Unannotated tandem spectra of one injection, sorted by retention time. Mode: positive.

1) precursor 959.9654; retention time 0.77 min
376.120	16
449.917	8
464.652	12
480.475	4
546.956	11
555.930	14
610.001	11
677.980	11
844.987	2
901.911	7
939.653	6
948.091	6
958.007	18
959.961	100

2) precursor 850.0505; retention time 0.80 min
173.993	4
215.965	3
228.910	10
248.919	5
311.183	5
317.936	3
319.928	8
338.923	4
339.938	4
346.973	3
347.995	3
350.866	4
359.953	5
369.255	3
381.026	4
388.981	5
436.955	3
439.990	3
440.965	3
448.993	4
451.956	5
454.961	4
523.956	4
541.989	4
543.987	5
552.014	3
559.890	3
563.955	6
583.971	5
638.665	4
655.957	5
675.969	17
695.983	3
807.997	100
809.021	33
850.044	50

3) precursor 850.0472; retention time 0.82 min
153.987	4
155.003	5
175.986	4
177.988	4
200.961	5
227.931	8
228.918	3
245.946	5
248.925	6
254.965	4
285.023	6
299.957	4
328.972	5
339.947	6
354.970	3
368.982	5
391.933	5
409.950	3
411.936	4
432.950	4
442.022	4
498.667	3
501.941	3
512.978	3
523.940	5
543.960	7
563.961	5
588.979	4
655.980	4
656.986	7
675.977	8
808.005	100
809.005	18
809.065	9
810.018	8
850.047	46

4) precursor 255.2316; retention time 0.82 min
93.073	53
125.097	37
125.134	20
139.111	74
163.142	20
167.146	31
170.942	6
171.824	16
185.154	35
191.953	20
197.080	18
215.197	30
219.214	100
225.092	23
237.219	25

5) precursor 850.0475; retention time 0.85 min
175.992	3
232.909	2
248.903	3
249.901	2
250.908	3
257.914	3
276.976	2
301.161	2
317.936	3
319.939	4
339.945	3
359.949	3
372.219	4
409.972	2
431.946	6
436.934	2
439.995	2
441.978	2
469.969	2
475.116	2
523.956	5
524.973	3
543.957	6
563.965	7
568.244	3
635.971	3
655.949	7
675.970	10
676.984	3
693.981	3
695.979	4
807.999	100
809.004	19
809.075	3
810.013	8
850.047	34

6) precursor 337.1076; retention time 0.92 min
179.145	19
211.937	18
245.105	12
291.181	3
293.178	12
295.174	5
311.185	4
313.144	5
313.905	12
337.103	100

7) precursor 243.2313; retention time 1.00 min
123.079	100
123.112	64
159.830	34
190.037	22

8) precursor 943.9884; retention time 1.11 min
367.121	2
391.206	3
400.819	2
609.334	1
633.903	1
901.993	2
936.986	1
940.943	1
943.989	100

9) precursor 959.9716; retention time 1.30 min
274.927	14
366.825	8
426.176	14
456.887	8
545.940	17
574.729	10
691.967	5
725.153	8
735.020	6
747.971	14
830.003	9
830.219	6
922.050	9
957.994	36
958.056	16
959.961	100

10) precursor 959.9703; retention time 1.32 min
357.911	22
369.123	34
479.230	32
489.935	26
509.193	29
614.875	34
616.013	27
657.971	21
676.931	19
691.960	23
695.965	20
700.348	38
713.929	22
750.621	36
763.326	22
790.012	40
827.966	36
845.830	29
901.965	14
940.986	33
957.992	100

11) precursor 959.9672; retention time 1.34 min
175.987	8
335.907	12
348.995	13
361.872	12
381.982	20
405.207	12
427.280	11
480.502	18
546.717	4
548.393	6
559.926	13
657.985	4
687.009	12
690.754	14
695.915	10
713.977	14
871.618	9
912.016	12
941.493	7
957.967	26
958.032	51
959.961	100

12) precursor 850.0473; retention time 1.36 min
175.982	4
179.980	4
236.960	3
246.924	2
246.994	3
247.935	2
249.902	2
287.989	4
299.929	5
319.934	5
327.892	2
339.924	3
341.917	3
358.931	2
373.011	3
431.944	4
441.990	5
451.952	4
471.956	2
476.871	2
480.996	4
493.984	4
543.967	14
563.981	4
572.380	2
597.450	2
615.797	2
635.967	4
675.980	8
694.017	2
695.972	5
807.996	100
809.001	31
809.987	5
810.980	2
850.048	51

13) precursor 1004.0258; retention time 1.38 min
326.211	4
561.846	4
586.842	6
709.006	4
789.975	1
882.020	3
902.029	7
902.418	4
943.982	100
944.993	20
946.002	5
948.242	3
949.206	3
977.149	3

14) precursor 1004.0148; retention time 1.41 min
84.025	5
437.813	4
530.854	5
533.227	4
657.990	7
752.344	3
755.473	2
771.338	3
868.854	8
894.934	4
901.979	4
922.026	6
943.879	5
943.986	100
944.982	39
945.981	4
946.924	3
951.216	3
956.999	4

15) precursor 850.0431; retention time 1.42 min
227.926	5
236.940	2
246.922	2
248.915	2
299.940	2
319.937	4
320.919	2
337.947	2
339.216	2
363.938	5
399.061	3
412.010	2
431.951	5
451.967	2
452.952	4
459.967	2
460.005	3
523.954	4
524.949	4
534.206	2
543.964	7
551.431	3
583.976	2
610.980	2
613.250	2
636.990	3
655.965	6
675.995	13
676.987	8
695.991	3
807.918	3
808.003	100
809.009	17
810.021	2
810.972	2
850.053	35

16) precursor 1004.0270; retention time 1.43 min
84.081	9
306.867	5
460.860	3
463.126	5
626.628	2
665.272	2
677.970	4
678.025	4
680.757	5
716.020	2
720.416	4
790.002	2
792.645	2
918.858	5
923.023	3
943.999	100
944.279	6
944.986	15
945.997	4

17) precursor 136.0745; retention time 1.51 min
118.063	14
136.073	100

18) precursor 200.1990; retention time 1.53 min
158.004	32
177.955	28
178.017	9
181.071	11
200.197	100

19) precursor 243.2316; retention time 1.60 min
209.114	12
243.231	100

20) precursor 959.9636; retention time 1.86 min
324.932	10
362.926	6
390.984	8
411.962	12
428.816	6
442.484	7
454.939	6
565.966	30
566.917	7
655.948	3
678.007	9
703.906	8
770.992	16
825.990	10
903.915	3
922.071	13
950.492	17
957.990	45
959.966	100

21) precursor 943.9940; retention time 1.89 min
269.932	3
302.060	2
419.020	4
443.755	4
452.970	2
485.970	3
508.731	3
545.941	6
590.468	4
656.024	3
657.960	4
658.944	4
660.901	2
666.123	5
687.932	2
713.861	3
728.713	2
754.950	2
769.021	4
773.834	1
865.186	2
867.958	3
899.317	2
904.009	4
943.993	100

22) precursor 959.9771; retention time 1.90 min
143.046	27
384.903	21
545.955	22
563.960	13
585.903	26
677.999	20
701.422	14
704.412	5
724.900	19
789.997	19
825.993	12
922.061	20
941.508	9
957.986	38
958.018	38
959.970	100

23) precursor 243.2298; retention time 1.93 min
125.753	10
243.231	100

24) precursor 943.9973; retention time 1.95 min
339.959	3
354.025	2
419.442	3
480.471	4
659.005	2
663.365	1
686.346	2
705.821	3
769.991	2
790.992	4
902.013	3
902.045	3
942.349	2
943.993	100

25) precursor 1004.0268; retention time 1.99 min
223.089	6
321.171	8
473.230	4
511.505	3
527.892	5
533.395	2
533.929	4
621.917	8
657.961	4
790.984	4
811.035	6
872.648	3
901.973	4
922.078	4
943.987	100
944.118	2
944.619	4
944.934	3
945.003	16
945.977	13
975.092	6

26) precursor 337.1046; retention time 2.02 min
221.120	17
243.232	9
275.202	13
285.178	27
332.223	20
337.109	100

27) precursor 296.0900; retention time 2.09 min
123.075	5
143.107	11
178.972	6
236.067	10
255.230	11
257.242	20
263.233	11
268.052	13
294.159	5
296.089	100

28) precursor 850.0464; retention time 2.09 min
175.988	5
221.966	4
227.919	3
229.932	3
236.961	4
247.909	4
266.929	3
267.014	4
299.924	8
306.319	4
311.193	3
319.935	10
320.902	3
328.974	3
331.949	4
359.946	3
379.955	3
411.925	4
431.936	4
471.971	10
475.958	4
480.010	3
523.942	5
543.970	4
563.965	13
579.255	3
583.974	7
655.985	7
675.982	10
693.985	4
789.990	3
808.006	100
808.991	17
809.034	9
809.997	5
850.037	39

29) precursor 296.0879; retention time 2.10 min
103.079	8
135.123	6
169.078	4
179.015	5
180.086	7
228.093	7
233.221	4
236.070	9
237.065	6
237.138	6
239.231	9
248.001	3
250.150	8
255.228	5
257.247	24
269.067	10
269.145	6
291.906	6
296.089	100

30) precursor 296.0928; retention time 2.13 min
101.103	46
205.195	40
208.081	51
234.080	35
236.066	100
237.231	56
239.242	37
239.290	14
241.162	42
257.241	74
268.056	45

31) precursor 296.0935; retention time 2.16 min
107.085	13
111.120	5
237.221	5
243.229	11
250.930	8
255.235	17
257.237	11
258.325	3
266.992	4
268.060	9
270.054	12
278.098	14
291.926	4
292.032	9
296.091	100

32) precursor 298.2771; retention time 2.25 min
161.094	21
219.213	10
222.228	18
236.092	12
239.233	17
251.232	18
253.021	24
254.252	18
256.233	22
257.253	100
258.245	25
275.266	17
279.160	16
296.112	4

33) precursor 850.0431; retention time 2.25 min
227.003	3
227.927	3
232.916	2
236.966	3
237.137	3
248.909	2
259.946	2
265.147	2
267.013	2
299.930	5
313.203	3
319.930	8
342.913	3
359.948	6
379.976	2
411.956	3
431.961	7
436.950	2
451.955	7
460.985	3
481.990	3
502.980	3
523.960	2
543.960	2
563.979	4
564.949	5
584.962	2
608.303	3
636.972	2
656.964	2
675.982	6
676.211	3
677.000	3
808.000	100
808.999	12
850.047	37

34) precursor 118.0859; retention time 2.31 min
100.078	11
118.088	100

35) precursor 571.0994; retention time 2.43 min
226.026	2
279.089	4
293.016	20
294.028	1
295.007	2
301.073	100
302.075	17
303.072	5
308.988	1

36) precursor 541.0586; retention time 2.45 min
108.047	2
156.012	16
158.010	2
177.975	1
214.995	1
229.913	1
235.954	1
271.031	100
272.034	12
273.028	7
425.475	1

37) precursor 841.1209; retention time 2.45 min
204.044	3
271.029	1
279.089	25
280.093	5
281.085	1
293.015	40
294.016	3
295.011	3
301.073	100
302.076	12
303.064	3
308.982	1
344.999	2
363.013	2
563.043	4
571.097	10
572.097	4
573.099	2
579.012	2
597.005	3
598.009	2
605.069	2
607.087	1

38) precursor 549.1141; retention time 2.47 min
124.087	1
156.014	1
186.032	3
204.043	11
213.112	1
279.090	100
280.092	15
281.086	5

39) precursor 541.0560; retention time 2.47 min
92.052	2
108.043	1
116.027	2
156.011	26
157.013	2
177.973	2
271.031	100
272.032	13
273.025	10
274.034	2

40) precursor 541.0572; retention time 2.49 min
95.013	4
108.047	2
156.011	27
158.010	2
158.081	1
167.944	2
244.980	2
265.148	2
266.137	2
269.938	2
271.033	100
271.118	1
272.033	21
273.025	9
275.033	2
299.939	2
312.810	1
319.936	2
342.718	2
355.879	1
363.013	2
377.874	2
411.932	3
412.954	1
424.472	2
424.986	2
433.937	1
451.950	1
454.923	1
480.494	3
498.516	3
509.919	3
510.995	2
518.073	2

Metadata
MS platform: maXis
Preparation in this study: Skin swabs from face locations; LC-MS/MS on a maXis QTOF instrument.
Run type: pooled QC
Dataset: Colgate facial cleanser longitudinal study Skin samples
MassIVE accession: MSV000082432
